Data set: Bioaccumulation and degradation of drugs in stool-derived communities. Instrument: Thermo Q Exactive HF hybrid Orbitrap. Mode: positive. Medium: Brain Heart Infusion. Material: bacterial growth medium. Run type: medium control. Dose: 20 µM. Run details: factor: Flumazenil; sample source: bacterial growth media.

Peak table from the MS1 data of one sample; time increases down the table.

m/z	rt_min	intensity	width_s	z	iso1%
456.3181	2.72	2.2e6	3	1	28
343.1976	2.72	2.2e6	10	1	21
311.1238	2.72	1.4e6	2	-	-
381.1870	2.72	1.4e6	3	-	-
337.1606	2.72	1.1e6	3	-	-
262.1286	2.72	1.1e6	5	-	-
288.1555	2.72	1.0e6	3	-	-
373.2558	2.72	9.9e5	2	-	-
665.3141	2.72	8.5e5	2	-	-
545.2360	2.72	8.3e5	3	-	-
259.1287	2.72	8.0e5	10	-	-
879.4564	2.72	7.9e5	2	1	51
513.3398	2.72	7.7e5	2	-	-
529.2978	2.72	7.5e5	2	-	-
296.1241	2.72	6.2e5	2	-	-
419.2137	2.72	5.9e5	9	-	-
259.1408	2.72	5.9e5	2	-	-
892.4456	2.72	5.4e5	2	2	101
382.1606	2.72	4.3e5	4	-	-
138.0913	2.72	3.6e5	11	-	-
304.1503	2.72	4.3e6	3	1	12
333.1767	2.72	1.5e6	6	-	-
422.2134	2.72	1.3e6	3	-	-
361.2084	2.72	1.1e6	8	-	-
297.1081	2.72	8.8e5	2	-	-
421.2557	2.72	8.3e5	2	-	-
471.2563	2.72	8.2e5	4	-	-
409.2197	2.72	8.1e5	2	-	-
170.1651	2.72	7.8e5	2	-	-
506.2344	2.72	7.7e5	3	-	-
272.1241	2.72	7.0e5	2	-	-
413.2030	2.72	5.6e5	3	-	-
143.0816	2.72	5.0e5	2	-	-
227.1391	2.72	4.8e5	3	-	-
393.1784	2.72	4.6e5	4	-	-
68.3637	2.72	3.5e5	2	-	-
371.1926	2.72	3.3e5	4	-	-
609.2280	2.72	3.3e5	2	-	-
210.1237	2.72	3.1e5	4	-	-
430.2297	2.73	4.4e6	2	1	22
390.1869	2.73	3.6e6	2	-	-
244.6470	2.73	2.6e6	2	2	32
571.3090	2.73	2.4e6	2	-	-
528.2660	2.73	1.9e6	4	1	30
301.1506	2.73	1.8e6	3	-	-
488.2875	2.73	1.7e6	2	-	-
134.0812	2.73	1.7e6	2	-	-
450.2560	2.73	1.6e6	3	-	-
662.3260	2.73	1.5e6	2	1	34
95.0607	2.73	1.4e6	3	-	-
416.2867	2.73	1.4e6	5	-	-
162.0761	2.73	1.3e6	3	-	-
284.1969	2.73	1.2e6	2	-	-
359.1926	2.73	1.1e6	3	-	-
458.2246	2.73	1.1e6	3	-	-
868.4043	2.73	1.0e6	2	1	49
327.1662	2.73	8.0e5	6	-	-
152.0567	2.73	7.5e5	2	-	-
472.2397	2.73	7.0e5	5	-	-
835.4182	2.73	6.8e5	2	-	-
318.1852	2.73	6.5e5	6	-	-
260.1242	2.73	5.3e5	4	-	-
274.1514	2.73	5.2e5	5	-	-
263.1505	2.73	4.6e5	2	-	-
387.1511	2.73	4.4e5	2	-	-
148.0428	2.73	4.1e5	2	-	-
461.2243	2.73	4.1e5	4	-	-
602.3183	2.73	3.5e5	4	-	-
559.3275	2.74	9.8e5	4	1	27
516.2672	2.74	9.0e5	2	-	-
282.1814	2.74	7.3e5	2	-	-
430.3024	2.74	6.4e5	10	-	-
338.1352	2.74	6.1e5	2	-	-
386.2037	2.74	5.4e5	5	-	-
239.1139	2.74	4.2e5	3	-	-
188.0918	2.74	3.6e5	2	-	-
406.1822	2.74	3.2e5	2	-	-
357.1769	2.74	3.3e6	2	-	-
91.5521	2.74	2.2e6	2	-	-
212.1758	2.74	1.9e6	3	-	-
110.0715	2.74	1.8e6	4	-	-
91.5540	2.74	1.4e6	2	-	-
251.1503	2.74	1.2e6	3	-	-
322.1431	2.74	5.6e5	4	-	-
223.1554	2.74	5.6e5	3	-	-
638.4237	2.74	4.9e5	3	-	-
234.1238	2.74	4.7e5	3	-	-
731.4195	2.74	4.7e5	2	-	-
269.1245	2.74	4.2e5	4	-	-
388.1954	2.74	3.9e5	2	-	-
91.8030	2.74	3.5e5	2	-	-
280.1673	2.74	3.4e5	3	-	-
145.5788	2.74	3.4e5	2	-	-
266.1864	2.75	4.6e6	2	1	13
310.1398	2.75	2.7e6	2	1	14
595.3199	2.75	1.8e6	2	1	24
157.0972	2.75	1.6e6	2	-	-
543.2772	2.75	1.4e6	3	1	24
129.1024	2.75	1.2e6	2	-	-
478.2300	2.75	1.2e6	2	-	-
316.1504	2.75	1.2e6	3	-	-
275.1351	2.75	9.7e5	2	-	-
375.2388	2.75	9.7e5	2	-	-
218.1137	2.75	9.4e5	4	-	-
393.2497	2.75	9.3e5	3	-	-
295.2493	2.75	8.5e5	2	-	-
64.7019	2.75	7.7e5	2	-	-
284.1221	2.75	7.2e5	2	-	-
279.1454	2.75	6.7e5	2	-	-
224.1129	2.75	6.1e5	4	-	-
474.3288	2.75	5.9e5	3	-	-
496.7622	2.75	5.4e5	2	-	-
240.1705	2.75	4.5e5	2	-	-
475.2517	2.75	4.5e5	2	-	-
288.1667	2.75	4.4e5	3	-	-
476.2622	2.75	3.9e5	3	-	-
490.2508	2.75	3.6e5	4	-	-
661.2866	2.75	3.5e5	3	-	-
393.2250	2.75	3.4e5	2	-	-
654.8615	2.75	3.4e5	2	-	-
540.3175	2.75	3.2e5	5	-	-
302.1453	2.75	3.1e5	3	-	-
573.3142	2.76	2.4e6	2	1	30
231.1107	2.76	1.7e6	2	-	-
263.1139	2.76	1.2e6	2	-	-
659.3365	2.76	1.0e6	2	-	-
459.2196	2.76	9.9e5	2	-	-
247.1405	2.76	6.3e5	3	-	-
363.1871	2.76	3.9e5	5	-	-
292.1028	2.76	3.2e5	2	-	-
291.6659	2.76	3.2e5	2	-	-
359.2652	2.76	4.2e6	6	1	17
142.0975	2.76	3.7e6	2	-	-
345.2498	2.76	2.9e6	2	1	19
360.1500	2.76	2.1e6	2	-	-
687.3324	2.76	1.2e6	2	2	68
124.0870	2.76	1.1e6	21	-	-
179.1284	2.76	9.7e5	3	-	-
385.2559	2.76	8.6e5	6	-	-
193.1316	2.76	6.8e5	3	-	-
404.7555	2.76	5.4e5	2	-	-
265.1297	2.76	4.7e5	3	-	-
326.1347	2.76	4.6e5	2	-	-
674.2991	2.76	3.8e5	2	-	-
557.2927	2.76	3.2e5	4	-	-
336.2281	2.77	4.2e6	2	1	16
368.2295	2.77	3.4e6	2	1	23
233.1497	2.77	2.6e6	2	-	-
253.0933	2.77	2.6e6	3	-	-
422.2494	2.77	1.9e6	2	-	-
357.1882	2.77	1.7e6	2	-	-
357.2497	2.77	1.7e6	5	1	20
557.3661	2.77	1.7e6	3	-	-
188.0352	2.77	1.5e6	2	-	-
304.1615	2.77	1.5e6	2	-	-
446.2242	2.77	1.4e6	2	-	-
722.3178	2.77	1.4e6	3	1	39
287.1172	2.77	1.3e6	2	-	-
432.2082	2.77	1.1e6	6	-	-
180.0866	2.77	9.3e5	2	-	-
499.2594	2.77	8.8e5	2	-	-
341.1823	2.77	7.1e5	6	-	-
718.3621	2.77	7.1e5	2	-	-
562.2722	2.77	7.0e5	5	-	-
254.6477	2.77	6.7e5	2	-	-
274.1763	2.77	6.7e5	2	-	-
167.0527	2.77	6.4e5	2	-	-
647.3242	2.77	5.9e5	2	-	-
248.1131	2.77	5.9e5	2	-	-
253.1295	2.77	5.3e5	3	-	-
429.7310	2.77	4.4e5	2	-	-
136.0618	2.77	4.2e5	16	-	-
445.2292	2.77	3.8e5	3	-	-
447.2085	2.77	3.8e5	4	-	-
174.0954	2.77	3.7e5	2	-	-
251.1855	2.77	3.2e5	6	-	-
149.0267	2.78	4.1e6	2	-	-
374.6887	2.78	3.7e6	2	2	75
376.1716	2.78	3.0e6	5	1	15
364.1616	2.78	2.2e6	2	-	-
383.2038	2.78	2.0e6	2	-	-
231.0976	2.78	2.0e6	2	-	-
653.3619	2.78	1.8e6	2	-	-
170.1652	2.78	9.1e5	2	-	-
334.1435	2.78	8.4e5	3	-	-
502.2161	2.78	8.2e5	2	-	-
303.1456	2.78	7.6e5	2	-	-
241.1296	2.78	6.9e5	5	-	-
129.1387	2.78	4.0e5	2	-	-
230.1862	2.78	4.3e6	2	1	12
656.3802	2.78	2.8e6	3	1	33
274.0919	2.78	2.0e6	4	-	-
502.2509	2.78	1.4e6	2	-	-
345.1767	2.78	1.3e6	3	-	-
361.1980	2.78	1.1e6	2	-	-
423.2599	2.78	1.1e6	2	-	-
623.3161	2.78	7.1e5	2	-	-
368.1461	2.78	6.2e5	2	-	-
430.2771	2.78	5.5e5	3	-	-
184.0732	2.79	4.1e6	2	-	-
340.1979	2.79	4.1e6	3	1	17
389.2031	2.79	3.1e6	2	-	-
263.1062	2.79	2.6e6	2	-	-
519.2290	2.79	2.5e6	2	1	19
198.1235	2.79	1.8e6	2	-	-
259.2758	2.79	1.8e6	2	-	-
328.6935	2.79	1.6e6	3	-	-
265.0850	2.79	1.5e6	3	-	-
64.7776	2.79	1.4e6	2	-	-
98.9845	2.79	1.2e6	3	-	-
296.0657	2.79	9.4e5	2	-	-
333.1656	2.79	9.0e5	3	-	-
433.1929	2.79	8.7e5	3	-	-
64.7787	2.79	8.3e5	2	-	-
523.2260	2.79	7.1e5	2	-	-
390.7522	2.79	6.3e5	2	-	-
423.2356	2.79	6.3e5	9	-	-
693.2491	2.79	6.1e5	2	-	-
502.3227	2.79	5.8e5	2	-	-
247.0580	2.79	4.9e5	2	-	-
87.1001	2.79	4.1e5	4	-	-
202.1228	2.79	3.2e5	8	-	-
125.0000	2.80	2.7e6	2	-	-
545.3079	2.80	2.2e6	2	1	24
252.1708	2.80	1.8e6	3	-	-
256.9520	2.80	1.7e6	2	-	-
608.2962	2.80	8.0e5	1	-	-
408.1976	2.80	7.7e5	5	-	-
573.2882	2.80	7.7e5	3	-	-
467.2615	2.80	7.6e5	4	-	-
303.1549	2.80	7.2e5	2	-	-
404.2140	2.80	6.9e5	2	-	-
449.2234	2.80	3.7e5	2	-	-
437.2507	2.80	3.2e6	5	1	25
333.1918	2.80	3.1e6	3	1	19
477.2195	2.80	2.3e6	2	-	-
329.1821	2.80	2.1e6	3	-	-
83.0607	2.80	1.3e6	2	-	-
650.3674	2.80	1.2e6	3	-	-
440.2255	2.80	1.0e6	2	-	-
780.4974	2.80	9.1e5	2	-	-
226.1550	2.80	8.7e5	3	-	-
316.1630	2.80	8.6e5	2	-	-
415.2262	2.80	8.5e5	2	-	-
292.1501	2.80	8.0e5	5	-	-
442.2775	2.80	8.0e5	5	-	-
360.2438	2.80	7.0e5	4	-	-
598.3923	2.80	7.0e5	1	-	-
65.0495	2.80	6.5e5	4	-	-
577.2826	2.80	4.9e5	2	-	-
405.2280	2.80	4.1e5	2	-	-
109.0689	2.81	3.5e6	2	-	-
431.2137	2.81	2.0e6	7	-	-
588.2987	2.81	1.8e6	2	-	-
245.1260	2.81	9.2e5	2	-	-
61.0316	2.81	9.1e5	2	-	-
606.2617	2.81	8.1e5	2	-	-
61.0326	2.81	7.3e5	2	-	-
297.1080	2.81	6.7e5	2	-	-
213.0158	2.81	6.5e5	2	-	-
394.1276	2.81	6.4e5	2	-	-
63.2033	2.81	5.8e5	2	-	-
337.1610	2.81	3.9e5	2	-	-
261.1938	2.81	3.8e5	5	-	-
319.1401	2.81	2.4e6	2	-	-
362.1558	2.81	2.1e6	3	-	-
199.0826	2.81	1.5e6	1	-	-
248.1240	2.81	1.3e6	4	-	-
274.1397	2.81	1.2e6	6	-	-
227.1027	2.81	1.1e6	3	-	-
98.0240	2.81	6.5e5	3	-	-
346.1609	2.81	5.8e5	2	-	-
72.0511	2.81	5.7e5	4	-	-
296.1601	2.81	5.2e5	2	-	-
63.2043	2.81	3.9e5	1	-	-
148.5666	2.81	3.6e5	2	-	-
631.3229	2.82	4.2e6	3	1	35
385.1288	2.82	2.8e6	2	-	-
428.2866	2.82	1.7e6	4	-	-
302.1349	2.82	1.6e6	3	-	-
149.0576	2.82	1.6e6	2	-	-
436.2401	2.82	1.2e6	2	-	-
453.2457	2.82	1.1e6	4	-	-
74.0242	2.82	1.1e6	3	-	-
239.1391	2.82	9.8e5	3	-	-
387.1987	2.82	9.6e5	2	-	-
131.0339	2.82	9.0e5	2	-	-
599.8568	2.82	8.5e5	2	-	-
531.2770	2.82	8.4e5	3	-	-
370.2083	2.82	8.1e5	5	-	-
134.0578	2.82	7.6e5	2	-	-
155.0427	2.82	7.4e5	2	-	-
65.0485	2.82	7.2e5	5	-	-
359.1560	2.82	7.2e5	2	-	-
239.1504	2.82	6.7e5	3	-	-
150.0761	2.82	6.6e5	1	-	-
72.0499	2.82	6.3e5	5	-	-
377.2029	2.82	5.8e5	2	-	-
457.2404	2.82	5.7e5	5	-	-
579.8287	2.82	5.1e5	3	-	-
256.1655	2.82	5.0e5	2	-	-
243.1701	2.82	4.9e5	1	-	-
483.2565	2.82	4.3e5	5	-	-
504.2299	2.82	4.2e5	6	-	-
287.1352	2.82	3.9e5	2	-	-
359.2401	2.83	3.9e6	5	-	-
389.2507	2.83	2.9e6	3	1	17
151.0793	2.83	2.7e6	2	-	-
201.0870	2.83	2.5e6	2	-	-
343.1724	2.83	1.8e6	2	-	-
620.2772	2.83	1.8e6	2	-	-
189.0870	2.83	1.1e6	2	-	-
393.2247	2.83	9.8e5	2	-	-
448.1828	2.83	6.6e5	2	-	-
391.1820	2.83	6.3e5	4	-	-
70.0292	2.83	5.9e5	2	-	-
85.0288	2.83	5.7e5	2	-	-
136.0618	2.83	5.2e5	6	-	-
188.1757	2.83	4.1e6	2	1	11
678.3207	2.83	2.0e6	2	1	35
275.1252	2.83	1.9e6	2	-	-
283.6504	2.83	1.9e6	2	-	-
373.2558	2.83	1.7e6	2	-	-
289.1507	2.83	1.1e6	6	-	-
419.1772	2.83	1.1e6	2	-	-
218.1863	2.83	1.1e6	2	-	-
402.2712	2.83	1.1e6	4	-	-
371.2402	2.83	8.2e5	2	-	-
412.2190	2.83	7.7e5	3	-	-
509.2720	2.83	7.0e5	2	-	-
417.1982	2.83	6.5e5	4	-	-
186.1237	2.83	5.2e5	2	-	-
458.2974	2.83	5.2e5	5	-	-
476.2354	2.83	4.6e5	8	-	-
499.3242	2.83	3.9e5	3	-	-
494.2720	2.83	3.8e5	2	-	-
301.1507	2.84	3.3e6	2	1	12
566.2935	2.84	3.0e6	2	-	-
204.0979	2.84	2.9e6	2	-	-
238.1550	2.84	2.8e6	2	-	-
364.1535	2.84	1.8e6	2	-	-
198.0526	2.84	1.7e6	2	-	-
379.2088	2.84	1.5e6	2	-	-
447.2273	2.84	1.5e6	2	2	59
408.2341	2.84	1.4e6	2	-	-
359.1925	2.84	1.4e6	2	-	-
354.2135	2.84	1.0e6	2	-	-
178.0903	2.84	8.8e5	4	-	-
228.1705	2.84	8.2e5	3	-	-
264.1688	2.84	7.0e5	2	-	-
422.2398	2.84	6.7e5	2	-	-
649.8637	2.84	6.6e5	5	-	-
460.3132	2.84	6.4e5	7	-	-
299.1004	2.84	6.0e5	3	-	-
254.1499	2.84	5.3e5	3	-	-
540.2758	2.84	4.1e5	3	-	-
424.2192	2.84	4.1e5	4	-	-
326.1824	2.85	4.6e6	2	1	16
454.3026	2.85	3.1e6	2	1	25
274.2125	2.85	2.9e6	2	-	-
713.4193	2.85	2.7e6	2	1	43
458.2242	2.85	2.2e6	3	1	21
131.1292	2.85	2.0e6	2	-	-
320.1450	2.85	2.0e6	3	-	-
227.6548	2.85	1.8e6	3	2	25
212.1394	2.85	1.7e6	2	-	-
415.1935	2.85	1.4e6	2	1	26
365.2182	2.85	9.2e5	3	-	-
395.7445	2.85	7.4e5	2	-	-
374.2038	2.85	6.1e5	2	-	-
99.3034	2.85	5.5e5	2	-	-
272.1242	2.85	3.8e5	2	-	-
287.1715	2.85	3.3e5	4	-	-
173.0210	2.85	3.2e5	2	-	-
358.2085	2.85	3.2e5	3	-	-
290.1347	2.85	4.2e6	3	-	-
644.3074	2.85	4.1e6	2	1	35
203.1392	2.85	3.7e6	4	-	-
341.2184	2.85	3.4e6	2	1	12
315.1663	2.85	2.4e6	2	-	-
723.3645	2.85	2.3e6	2	3	127
213.1710	2.85	1.9e6	2	-	-
511.2507	2.85	1.8e6	3	1	23
343.2340	2.85	1.6e6	4	-	-
319.1501	2.85	1.3e6	2	-	-
533.2683	2.85	1.2e6	2	-	-
131.3327	2.85	7.6e5	2	-	-
372.1880	2.85	6.8e5	5	-	-
427.2300	2.85	5.8e5	5	-	-
434.2249	2.85	5.7e5	3	-	-
131.3358	2.85	5.5e5	2	-	-
272.1970	2.85	5.3e5	4	-	-
473.3086	2.85	4.2e5	4	-	-
582.2886	2.85	4.1e5	2	-	-
332.1455	2.85	3.9e5	6	-	-
163.0754	2.85	3.5e5	11	-	-
451.2299	2.85	3.4e5	2	-	-
463.2038	2.86	2.1e6	2	1	23
387.1874	2.86	1.9e6	2	-	-
278.1349	2.86	1.4e6	3	-	-
